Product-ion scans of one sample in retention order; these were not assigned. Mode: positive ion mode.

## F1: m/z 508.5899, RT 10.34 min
[242.2776,100] [170.0889,91] [226.9449,91] [158.9601,88] [320.1908,86] [442.3125,86] [503.0729,84] [256.2639,80] [371.8257,80] [419.2154,80] [255.9536,79] [259.1604,79] [306.8875,79] [298.3020,77]

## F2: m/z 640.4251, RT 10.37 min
[226.9515,100] [284.2618,87] [158.9622,76] [564.5623,73] [638.3871,72] [131.0870,69] [377.1961,69] [620.4534,69] [638.4258,69] [516.8727,68] [161.0174,63] [354.3003,63] [311.2908,59] [480.3258,59]

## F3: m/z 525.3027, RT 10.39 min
[522.5963,100] [523.5980,61] [388.8500,24] [184.8887,19] [155.0727,14] [488.3149,13] [250.8789,13] [270.3102,13] [226.2574,12] [454.8375,11] [260.0175,11] [299.7727,11] [306.8918,11] [465.5124,11]

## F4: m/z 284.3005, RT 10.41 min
[243.8765,100] [111.1203,95] [133.0839,89] [217.1160,80] [262.0723,80] [147.9975,76] [194.8662,75] [229.2159,75] [114.0897,73] [115.9617,71] [212.8758,71] [192.8654,67] [282.2018,67] [268.2980,65]

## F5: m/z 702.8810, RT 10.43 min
[430.9132,100] [226.9514,64] [158.9631,39] [362.9273,33] [498.8980,27] [566.8916,17] [503.3272,13] [217.1045,11] [634.8825,11] [294.9416,11] [699.4574,10] [184.0846,10] [194.1282,9] [479.7510,9]

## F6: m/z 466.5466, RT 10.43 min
[427.2763,100] [463.2861,96] [265.9626,79] [464.2990,65] [362.9317,56] [241.2688,54] [203.0183,52] [327.9204,51] [128.1484,47] [228.9602,47] [329.2517,46] [393.2052,46] [155.1126,45] [210.9640,45]

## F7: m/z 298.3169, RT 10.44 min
[251.7754,100] [203.9040,85] [296.2972,77] [259.1041,76] [177.1068,73] [280.1631,70] [107.0856,68] [193.0759,68] [283.1895,68] [296.1464,68] [129.9889,67] [184.8852,62] [148.9363,61] [296.1902,61]

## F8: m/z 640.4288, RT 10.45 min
[569.3193,100] [185.1094,92] [173.0722,87] [105.0706,85] [162.1257,85] [200.9478,82] [358.8031,80] [637.4943,78] [165.0147,75] [279.1879,75] [515.2413,75] [638.6600,75] [193.1119,73] [215.0830,73]

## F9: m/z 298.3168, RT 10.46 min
[184.8853,100] [296.1654,46] [296.3024,38] [222.1123,34] [133.0839,31] [283.1689,28] [177.1171,28]

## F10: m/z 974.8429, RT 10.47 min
[226.9503,100] [158.9638,27] [838.8417,25] [702.8667,24] [362.9222,16] [265.9608,16] [430.9250,14] [892.0709,12] [191.1198,12] [465.3521,12] [431.9115,11] [770.8417,11] [841.3058,11] [903.7600,11]

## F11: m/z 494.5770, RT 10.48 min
[226.9498,100] [492.5513,53] [430.9252,32] [158.9571,31] [491.2996,31] [270.3160,29] [435.2017,28] [316.8015,27] [455.3232,27] [429.2970,26] [90.9747,25] [263.7955,25] [288.9180,25] [427.2941,24]

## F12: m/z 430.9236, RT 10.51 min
[226.9511,100] [158.9660,22] [429.3211,15] [429.1721,14] [158.0813,10] [238.2129,9] [429.2709,8] [429.2050,8] [271.1227,8] [415.2531,8] [399.2131,7] [184.8852,7] [427.2795,7] [320.8730,7]

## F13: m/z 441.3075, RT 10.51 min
[439.2401,100] [438.2340,96] [439.7483,85] [406.2105,84] [439.1996,72] [439.6649,66] [377.3358,65] [439.3060,58] [144.9842,55] [399.2290,51] [419.2093,51] [438.4138,51] [236.9858,50] [285.0916,50]

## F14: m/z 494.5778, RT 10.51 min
[226.9494,100] [492.5495,77] [270.3120,46] [463.7640,38] [317.9704,37] [187.0533,33] [382.9781,33] [271.0735,32] [453.7966,32] [334.0941,28] [363.7776,27] [438.2346,26] [492.2772,26] [336.7988,26]

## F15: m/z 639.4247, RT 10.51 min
[226.9518,100] [362.9303,50] [157.1019,44] [569.3072,40] [504.9431,37] [300.8940,36] [158.9604,35] [558.2815,35] [636.4448,35] [636.9169,35] [200.9505,34] [598.5065,34] [288.1511,33] [468.5438,33]

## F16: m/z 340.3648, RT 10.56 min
[338.3358,100] [135.0057,69] [116.9734,44] [264.2195,38] [270.9750,38] [323.1906,38] [184.8872,35] [254.9399,35] [275.8951,35] [152.1546,34] [284.2988,34] [235.8778,33] [294.7355,33] [298.3086,33]

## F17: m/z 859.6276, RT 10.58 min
[441.2973,100] [442.3004,29] [226.9491,7] [320.8589,6] [480.5467,5] [158.9645,5] [226.9769,5] [238.9109,5] [468.3071,5] [583.8878,5] [430.9146,4] [624.4219,4] [443.2925,4] [232.9072,4]

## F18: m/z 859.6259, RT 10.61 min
[441.2953,100] [442.2987,38] [430.9027,5] [443.3026,4] [288.9218,4] [226.9532,4] [498.8989,4] [494.5673,4] [725.8539,3] [363.8572,3] [857.5319,3] [318.8759,3] [315.1609,3] [679.8544,3]

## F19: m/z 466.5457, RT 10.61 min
[463.2886,100] [464.2923,86] [265.9610,57] [143.1400,42] [379.1975,37] [399.2130,37] [129.9876,36] [146.9101,36] [111.0407,36] [158.9625,32] [275.1652,32] [149.0240,31] [220.1710,31] [463.7686,29]

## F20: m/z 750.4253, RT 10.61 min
[709.3829,100] [711.3766,73] [712.3768,38] [710.3839,30] [294.9407,20] [746.8399,19] [656.3149,14] [748.4460,13] [678.4850,12] [591.3943,12] [447.1455,11] [632.4291,11] [320.8657,11] [388.8583,11]

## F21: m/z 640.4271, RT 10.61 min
[569.3155,100] [287.1552,89] [637.4041,69] [158.9884,66] [306.8962,66] [184.1033,65] [637.5749,65] [551.3292,63] [199.0927,62] [266.9604,61] [437.2476,61] [239.1230,59] [369.2796,59] [513.2642,59]

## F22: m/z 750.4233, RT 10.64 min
[709.3801,100] [710.3817,48] [711.3842,42] [746.8383,22] [712.3821,18] [693.3345,17] [683.4377,13] [684.4411,12] [614.7370,11] [158.9667,11] [709.2318,9] [226.9458,9] [430.9021,9] [677.4908,9]

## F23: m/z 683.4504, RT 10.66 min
[613.3262,100] [430.9142,87] [655.6015,76] [263.1195,72] [119.0795,69] [345.8959,68] [320.8708,65] [487.3089,65] [681.2201,65] [185.1256,63] [311.2841,61] [311.9165,61] [614.3628,60] [635.4009,60]

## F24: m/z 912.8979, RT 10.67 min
[494.5643,100] [495.5650,40] [496.5667,23] [441.2989,20] [226.9503,12] [103.0747,9] [265.9579,9] [495.4487,9] [362.9215,9] [677.8322,8] [301.1876,8] [680.8046,8] [427.2795,8] [443.9612,7]

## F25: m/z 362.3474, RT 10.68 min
[226.9503,100] [158.9632,97] [360.3237,22] [360.1306,14] [360.1757,13] [360.4146,11] [268.1585,11] [359.0971,9] [90.9730,8] [265.1004,8] [274.3405,8] [360.2827,8] [315.8552,8] [348.6740,8]

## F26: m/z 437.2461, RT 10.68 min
[435.2161,100] [320.8623,72] [252.8712,70] [162.1155,64] [302.1798,63] [135.0082,62] [435.3521,59] [353.1441,57] [287.1689,52] [242.2788,51] [395.3612,51] [184.8904,47] [218.9207,47] [228.1267,47]

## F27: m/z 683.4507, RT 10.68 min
[340.3652,100] [226.9491,77] [158.9599,76] [681.4125,72] [502.7586,56] [409.7482,55] [299.1084,53] [340.7736,51] [507.1415,49] [314.8656,48] [532.3265,48] [613.3015,47] [619.3988,47] [197.9683,46]

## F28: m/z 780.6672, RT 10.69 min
[441.2961,100] [442.3031,47] [226.9496,26] [158.9609,19] [271.0800,12] [438.5048,11] [362.3389,11] [184.0845,11] [443.3074,10] [173.1586,9] [442.8800,8] [473.8405,8] [147.8549,8] [146.9826,8]

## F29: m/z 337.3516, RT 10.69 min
[284.2928,100] [228.2319,49] [335.1607,49] [109.1051,37] [147.1008,32] [191.1752,32] [130.1576,31] [144.1395,29] [207.8821,27] [226.8510,27] [235.1206,27] [243.1222,27] [325.8118,27] [131.9911,26]

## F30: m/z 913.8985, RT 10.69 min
[494.5665,100] [495.5681,31] [496.5768,17] [441.2979,17] [495.3770,13] [442.2999,13] [362.9321,12] [226.9507,12] [430.9144,11] [351.0789,11] [715.2281,9] [365.0276,8] [239.9702,8] [304.9574,8]

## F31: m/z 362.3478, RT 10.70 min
[226.9518,100] [158.9627,91] [360.2639,9] [350.2109,8] [205.2365,8] [306.2729,7] [105.0686,7] [249.9096,7] [47.0153,7] [305.1546,7] [203.0922,7] [129.9913,7] [360.2181,6] [160.9673,6]

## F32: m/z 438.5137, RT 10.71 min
[406.2191,100] [306.7573,91] [224.8830,88] [242.2808,88] [238.9063,79] [301.1845,79] [351.2919,79] [435.1740,79] [109.1073,76] [226.9471,74] [404.9325,74] [356.1543,72] [401.2762,69] [166.9817,67]

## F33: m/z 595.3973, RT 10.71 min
[593.4402,100] [200.1025,16] [525.2895,16] [252.8750,16] [593.6190,16] [184.8861,15] [379.2440,13] [307.2315,13] [176.0307,13] [320.8876,13] [331.1761,12] [469.3806,12] [510.0910,12] [181.0540,11]

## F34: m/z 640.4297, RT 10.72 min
[63.0544,100] [249.1864,81] [611.3864,78] [637.9127,75] [158.9636,73] [355.8013,73] [423.1023,73] [554.3019,72] [572.5554,72] [90.9750,70] [405.1087,70] [602.3893,70] [638.4456,70] [638.7260,70]

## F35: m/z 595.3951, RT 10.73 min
[593.4361,100] [525.2855,83] [226.9490,53] [320.8658,42] [547.2785,33] [226.2607,32] [363.1439,28] [526.2887,27] [133.0863,26] [430.9141,26] [509.2622,25] [254.8733,24] [270.3000,23] [294.9414,22]

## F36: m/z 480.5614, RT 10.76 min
[441.2972,100] [442.2960,35] [477.3205,13] [474.8374,12] [477.3864,12] [256.3015,12] [184.2141,11] [307.2974,11] [344.3097,11] [441.3608,11] [443.2989,10] [477.2850,10] [206.0496,10] [442.5407,10]

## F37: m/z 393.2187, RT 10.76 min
[158.9618,100] [149.0212,84] [116.0497,49] [226.9496,49] [199.0253,48] [362.1850,46] [173.0748,45] [265.9571,41] [217.0987,38] [391.1851,38] [120.9896,37] [354.3719,37]

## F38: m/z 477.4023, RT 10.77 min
[475.2835,100] [475.4170,85] [441.3025,69] [226.9516,64] [475.3112,64] [175.1047,57] [460.2788,51] [158.9633,50] [474.8200,47] [352.1461,45] [166.0928,43] [270.3203,42] [337.1441,42] [475.1218,41]

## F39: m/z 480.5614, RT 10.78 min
[441.2955,100] [442.3022,18] [226.9408,13] [477.3079,13] [351.1272,11] [477.3639,11] [464.5202,11] [286.2184,11] [478.7224,10] [246.2290,10] [447.3012,10] [478.2798,10] [411.7407,10] [226.2547,9]

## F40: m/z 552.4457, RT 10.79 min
[508.5395,100] [509.5435,64] [550.4210,50] [265.9565,28] [362.9163,26] [506.3137,22] [550.5724,21] [460.3833,21] [170.1183,20] [179.0881,20] [485.2723,19] [209.1393,19] [119.0903,19] [171.1217,18]

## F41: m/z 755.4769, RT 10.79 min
[711.3797,100] [712.3799,58] [710.3826,38] [713.3870,24] [695.3445,15] [362.9217,14] [226.9481,13] [714.3913,12] [694.3484,10] [752.4783,10] [265.9597,10] [634.4630,8] [751.4697,8] [709.3818,8]

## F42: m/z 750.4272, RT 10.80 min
[709.3786,100] [710.3835,58] [711.3790,58] [712.3847,26] [693.3417,6] [713.3895,6] [695.3477,5] [746.8386,3] [226.9533,3] [747.8467,3] [158.9596,3] [694.3463,2] [711.2712,2] [748.8517,2]

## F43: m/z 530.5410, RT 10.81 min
[528.5469,100] [158.9639,96] [226.9487,86] [528.2810,78] [511.3941,66] [185.8844,64] [286.0666,58] [465.2576,58] [266.9666,54] [370.3854,54] [414.7739,52] [257.0734,51] [362.9160,51] [460.7737,50]

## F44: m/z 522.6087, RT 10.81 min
[184.8854,100] [520.5794,87] [108.0845,75] [320.8591,42] [318.8877,42] [520.3264,42] [465.5226,39] [233.2228,38] [339.3417,37] [443.2941,37] [455.3232,37] [468.6897,36] [442.3001,35] [330.8365,35]

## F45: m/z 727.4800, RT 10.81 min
[685.4426,100] [320.8644,74] [158.9556,61] [686.4326,56] [592.8144,48] [524.8272,37] [226.9531,35] [725.3760,34] [236.1528,32] [388.8618,32] [441.2932,31] [491.3322,30] [638.7910,30] [122.0976,29]

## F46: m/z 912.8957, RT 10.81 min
[494.5608,100] [495.5677,37] [441.2920,11] [158.9615,9] [226.9509,9] [265.9659,9] [496.3826,9] [442.3009,8] [438.4976,8] [496.4152,7] [627.9070,7] [496.5662,7] [771.8646,7] [259.9213,6]

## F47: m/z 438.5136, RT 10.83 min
[315.1559,100] [242.2818,84] [268.2008,72] [226.9528,62] [436.2151,61] [261.0748,60] [334.2104,60] [155.0332,59] [262.8820,59] [155.0010,58] [394.9891,57] [371.1620,55] [431.4861,55] [415.1400,52]

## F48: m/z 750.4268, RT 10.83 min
[709.3803,100] [710.3827,49] [711.3798,48] [712.3816,17] [693.3449,5] [695.3423,5] [713.3830,5] [694.3490,3] [362.9227,2] [226.9547,2] [746.8518,2] [631.4248,2] [696.3408,2] [179.0295,2]

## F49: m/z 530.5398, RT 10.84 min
[226.9486,100] [527.2947,55] [528.3296,52] [396.1054,50] [528.5413,46] [514.1573,44] [316.7896,42] [158.9643,41] [243.2835,39] [270.9818,38] [452.7944,38] [364.9324,37] [294.9408,36] [279.1911,35]

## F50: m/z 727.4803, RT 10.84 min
[685.4339,100] [252.8734,37] [226.9543,32] [488.8566,30] [725.4290,29] [311.2455,25] [686.4337,25] [131.0689,23] [297.2387,23] [129.9866,22] [320.8671,22] [247.2013,21] [524.8549,21] [546.3774,21]

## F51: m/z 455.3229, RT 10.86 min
[453.2593,100] [184.8822,87] [329.1714,74] [453.7623,68] [248.2761,64] [419.2667,59] [316.1739,58] [453.2302,52] [155.0686,49] [394.1041,49] [376.3509,47] [452.2722,47] [158.9811,46] [452.8203,46]

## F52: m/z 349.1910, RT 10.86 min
[347.1577,100] [347.1229,67] [296.3305,54] [190.9030,52] [200.8971,47] [346.9223,46] [281.1302,45] [347.2523,41]

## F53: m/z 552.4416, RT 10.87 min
[508.5468,100] [550.4131,80] [509.5470,43] [550.6271,40] [458.3585,37] [552.4362,26] [481.2638,23] [460.3701,22] [137.0913,18] [143.0831,17] [177.1593,16] [203.1430,16] [131.0805,15] [144.0919,15]

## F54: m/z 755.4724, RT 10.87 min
[711.3804,100] [712.3820,88] [710.3835,50] [713.3898,25] [695.3433,12] [655.3173,7] [714.3912,7] [752.4117,7] [226.9515,5] [280.0634,4] [711.5635,4] [619.4459,4] [711.7448,4] [273.1915,4]

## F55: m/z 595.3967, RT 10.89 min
[389.8549,100] [158.9621,99] [388.8449,96] [362.9265,90] [252.8765,76] [593.3852,72] [373.6563,68] [593.4419,67] [254.9177,63] [504.2499,63] [482.7501,62] [226.9474,60] [318.2223,58] [111.8770,56]

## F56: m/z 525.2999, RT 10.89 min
[522.5853,100] [523.5924,98] [320.8703,23] [455.3077,23] [522.3397,22] [456.3067,18] [523.2565,16] [184.8914,16] [478.5438,16] [513.9767,15] [322.8617,14] [424.7694,14] [254.2829,14] [252.8713,13]

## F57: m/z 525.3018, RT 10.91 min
[522.5959,100] [523.6005,80] [455.3105,50] [522.5585,46] [252.8765,27] [184.8878,21] [523.4353,20] [226.9534,17] [464.5289,17] [456.3091,16] [499.0197,16] [158.9603,14] [256.2612,14] [175.1568,12]

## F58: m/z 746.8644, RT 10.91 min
[709.3782,100] [710.3821,34] [711.3766,15] [693.3526,5] [694.3522,2] [695.3638,2] [226.9534,2] [333.0643,2] [653.3260,2] [710.0090,2] [158.9603,2] [474.9400,2] [447.9039,1] [653.3073,1]

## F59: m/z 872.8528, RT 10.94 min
[441.2932,100] [455.3096,59] [438.4997,42] [442.2967,25] [702.8657,22] [566.8841,22] [634.8708,21] [226.9493,18] [439.5049,18] [832.2825,16] [869.5541,15] [430.9154,14] [294.9279,12] [498.9102,12]

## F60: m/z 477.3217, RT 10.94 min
[270.9731,100] [441.3029,89] [277.1355,71] [475.2935,70] [307.1638,69] [256.2837,66] [339.1577,63] [475.1480,60] [277.2581,59] [333.1150,59] [474.3517,59] [127.1472,55] [177.1114,55] [208.9991,52]

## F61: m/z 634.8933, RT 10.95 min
[362.9246,100] [226.9476,88] [430.9116,67] [158.9610,27] [498.9076,24] [294.9370,18] [569.3162,14] [617.4213,13] [122.0938,11] [632.4307,11] [632.9089,11] [502.3842,10] [499.9094,9] [431.9136,9]

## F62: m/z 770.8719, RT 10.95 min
[226.9490,100] [430.9134,33] [566.8895,32] [498.9069,25] [158.9616,23] [634.8696,20] [197.9679,18] [561.9028,18] [362.9280,17] [294.9422,16] [767.5238,16] [500.8940,13] [217.1395,12] [319.1670,12]

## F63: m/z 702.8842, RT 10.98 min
[226.9492,100] [430.9120,97] [362.9253,47] [158.9625,36] [498.8996,30] [566.8832,19] [271.0753,15] [265.9609,13] [289.0930,12] [639.4148,12] [345.1502,12] [431.9136,11] [401.9345,11] [455.3289,11]

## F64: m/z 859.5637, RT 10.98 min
[441.2936,100] [438.5018,75] [226.9493,55] [439.5049,54] [495.5700,49] [362.9316,48] [320.8618,43] [158.9631,43] [455.3085,42] [440.5066,35] [442.3008,35] [413.1913,33] [176.1119,33] [856.6405,30]

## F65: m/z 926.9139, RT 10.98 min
[494.5627,100] [495.5658,35] [226.9502,16] [496.5736,8] [430.9146,7] [455.3087,7] [508.5996,6] [401.9611,6] [432.2218,6] [859.5278,6] [304.1164,5] [337.2076,5] [434.7163,5] [857.5648,4]

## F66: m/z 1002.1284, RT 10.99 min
[494.5624,100] [495.5672,38] [226.9482,23] [702.8604,14] [294.9404,13] [430.9095,11] [496.5633,11] [388.8537,9] [999.5458,9] [688.2447,9] [957.7646,9] [480.5439,8] [566.9338,8] [770.8494,8]

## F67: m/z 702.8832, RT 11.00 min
[430.9138,100] [226.9504,45] [498.9019,33] [566.8881,30] [362.9269,27] [294.9378,18] [158.9617,18] [265.9630,17] [699.4101,16] [700.3983,14] [345.1641,13] [431.9137,12] [401.2213,9] [702.8751,9]

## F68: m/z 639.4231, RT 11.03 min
[243.1220,100] [311.2963,92] [570.3208,83] [553.2916,78] [569.3051,78] [637.3920,74] [158.9606,71] [573.8361,63] [352.1422,62] [637.4425,62] [130.1539,60] [284.2720,57] [362.9215,57] [362.2037,56]

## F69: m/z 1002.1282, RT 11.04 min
[494.5633,100] [495.5646,38] [226.9505,27] [362.9270,18] [496.5665,12] [1000.5482,11] [932.7632,10] [456.8250,10] [550.9225,10] [607.7832,10] [835.8656,9] [158.9581,9] [221.9761,9] [732.4909,8]

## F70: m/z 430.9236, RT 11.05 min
[226.9488,100] [158.9610,32] [429.3140,15] [320.8648,12] [362.9222,9] [93.0497,9] [429.2625,8] [127.1443,8] [312.6647,7] [429.2322,7] [428.3032,7] [428.7358,7] [141.1629,7] [294.9421,7]

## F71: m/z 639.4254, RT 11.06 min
[122.0974,100] [336.9256,93] [569.3107,90] [197.9704,83] [186.1256,64] [381.0862,63] [570.3182,61] [637.4758,61] [437.8833,60] [158.9628,59] [214.9801,55] [500.2921,55] [636.4780,54] [636.3475,51]

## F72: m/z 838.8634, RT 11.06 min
[226.9485,100] [362.9231,43] [566.8876,26] [430.9123,25] [702.8641,20] [770.8293,19] [431.9136,19] [158.9627,17] [713.3746,16] [294.9389,15] [494.5571,14] [498.8957,13] [771.4877,12] [703.8591,12]

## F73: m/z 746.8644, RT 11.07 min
[709.3788,100] [710.3800,32] [711.3792,11] [693.3436,4] [694.3491,2] [746.8539,2] [695.3437,1] [653.3144,1]

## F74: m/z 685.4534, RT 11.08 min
[683.4332,100] [226.9487,17] [683.7292,9] [397.0633,8] [550.7715,8] [471.7832,7] [614.3299,7] [199.0977,7] [259.1640,7] [354.2134,7] [491.9138,6] [643.3552,6] [252.8652,6] [280.0689,6]

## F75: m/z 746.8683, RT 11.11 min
[709.3780,100] [710.3802,30] [711.3764,12] [693.3432,3] [694.3510,2] [695.3373,1] [709.4920,1]

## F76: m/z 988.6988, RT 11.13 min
[709.3801,100] [711.3785,58] [710.3768,33] [712.3785,30] [494.5575,21] [226.9497,14] [362.9246,13] [702.8694,12] [257.0796,12] [342.2151,11] [770.8471,10] [985.4915,10] [191.1087,9] [713.3826,9]

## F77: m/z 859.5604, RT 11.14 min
[441.2955,100] [226.9476,66] [442.3062,48] [438.5079,44] [494.5639,37] [524.8212,32] [456.3198,26] [534.0442,24] [265.9601,22] [354.9935,22] [541.8130,21] [175.1360,20] [601.0887,20] [731.7415,20]

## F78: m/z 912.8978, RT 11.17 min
[494.5653,100] [495.5737,36] [226.9474,21] [362.9312,17] [848.6560,15] [481.5434,13] [265.9597,13] [482.5567,13] [497.3165,12] [472.9017,10] [516.9377,9] [909.8282,9] [480.5560,9] [625.8659,9]

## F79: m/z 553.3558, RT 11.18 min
[497.2791,100] [498.2827,36] [551.3511,19] [508.5441,10] [499.2812,9] [509.5465,5] [441.2160,5] [550.6292,3] [226.9486,2] [538.3054,2] [551.6353,2] [550.3737,2] [133.0957,1] [352.8903,1]

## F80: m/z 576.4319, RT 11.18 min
[475.2950,100] [520.3547,84] [363.1706,71] [307.1108,47] [476.2960,43] [364.1736,39] [419.2252,31] [522.3571,22] [441.2914,14] [573.4337,13] [521.3600,13] [573.3419,11] [574.8866,11] [128.9541,10]

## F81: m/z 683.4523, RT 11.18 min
[681.4329,100] [681.6783,94] [150.1235,65] [450.9505,65] [430.9187,63] [423.9215,60] [153.0499,59] [456.8274,59] [173.1091,58] [598.8385,58] [151.1182,57] [197.9769,57] [257.1315,57] [680.5078,57]

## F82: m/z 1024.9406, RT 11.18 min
[494.5663,100] [495.5695,45] [226.9505,13] [496.5690,7] [227.2021,4] [969.8329,4] [469.9500,4] [566.8778,4] [494.4487,4] [192.0570,3] [204.0606,3] [144.1302,3] [346.9781,3] [158.9611,3]

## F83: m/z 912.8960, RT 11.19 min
[494.5644,100] [495.5727,34] [226.9488,26] [158.9624,16] [377.2436,11] [495.2398,11] [631.2546,10] [497.4316,10] [294.9344,10] [482.3357,10] [313.0252,9] [498.9309,9] [310.9160,9] [446.8980,9]

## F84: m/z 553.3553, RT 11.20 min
[497.3961,100] [498.3995,34] [551.4856,12] [508.6605,5] [499.4014,5] [441.3189,3] [551.7559,2] [509.6696,2] [550.7549,1] [122.1210,1]

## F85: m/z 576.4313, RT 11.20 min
[363.2558,100] [307.1772,66] [475.4085,63] [520.4763,62] [521.4755,57] [476.4119,48] [251.1038,23] [364.2578,14] [522.4830,13] [419.3342,12] [349.2617,11] [477.4141,11] [573.9780,10] [420.3333,9]

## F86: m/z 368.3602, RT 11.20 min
[252.9315,100] [243.1390,88] [141.9972,83] [116.1350,71] [245.1201,71] [365.6994,71] [295.9991,69] [184.9228,68] [294.3371,68] [366.2334,66] [198.2278,65] [232.1363,60] [366.3621,58] [325.3999,57]

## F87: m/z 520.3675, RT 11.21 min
[517.4910,100] [518.6827,94] [270.3402,62] [455.4189,48] [518.4818,45] [301.0616,40] [503.4287,40] [229.0231,38] [317.9742,37] [453.3078,37] [477.3598,37] [237.1243,36] [294.3542,36] [517.3118,36]

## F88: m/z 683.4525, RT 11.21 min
[499.0153,100] [613.4849,84] [227.0037,82] [681.5820,80] [429.4360,79] [177.1961,78] [173.1155,76] [122.0891,75] [307.1813,70] [159.0020,66] [351.0384,66] [311.3644,64] [458.9533,63] [614.4899,63]

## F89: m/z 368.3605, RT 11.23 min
[252.9932,100] [363.2775,89] [273.8965,81] [215.0706,75] [252.7955,70] [366.3755,70] [201.1301,69] [187.1498,67] [324.2928,67] [280.9023,66] [291.3339,66] [227.2280,64] [101.1017,63] [221.0794,63]

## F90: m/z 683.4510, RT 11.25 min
[613.6334,100] [614.6398,79] [644.8052,67] [227.0564,64] [463.3344,63] [207.2151,62] [337.3867,59] [346.9497,57] [457.5164,55] [419.4127,53] [538.9799,53] [599.5902,53] [311.2705,52] [611.8387,52]

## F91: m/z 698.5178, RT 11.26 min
[431.1152,100] [227.0587,73] [363.0969,44] [159.0360,34] [173.1597,22] [567.1773,19] [295.0708,18] [499.1465,13] [175.1432,13] [695.8481,12] [578.6401,12] [499.5300,11] [561.4017,10] [464.3291,10]

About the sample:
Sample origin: Cyanobacteria
Mass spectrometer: maXis
Study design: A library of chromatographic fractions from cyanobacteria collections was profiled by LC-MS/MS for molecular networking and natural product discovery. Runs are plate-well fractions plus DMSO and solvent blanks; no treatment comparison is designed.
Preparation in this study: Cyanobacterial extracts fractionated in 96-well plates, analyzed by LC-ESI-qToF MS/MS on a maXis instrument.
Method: LC-ESI-qToF MS/MS, maXis
Study: Cyanobacteria
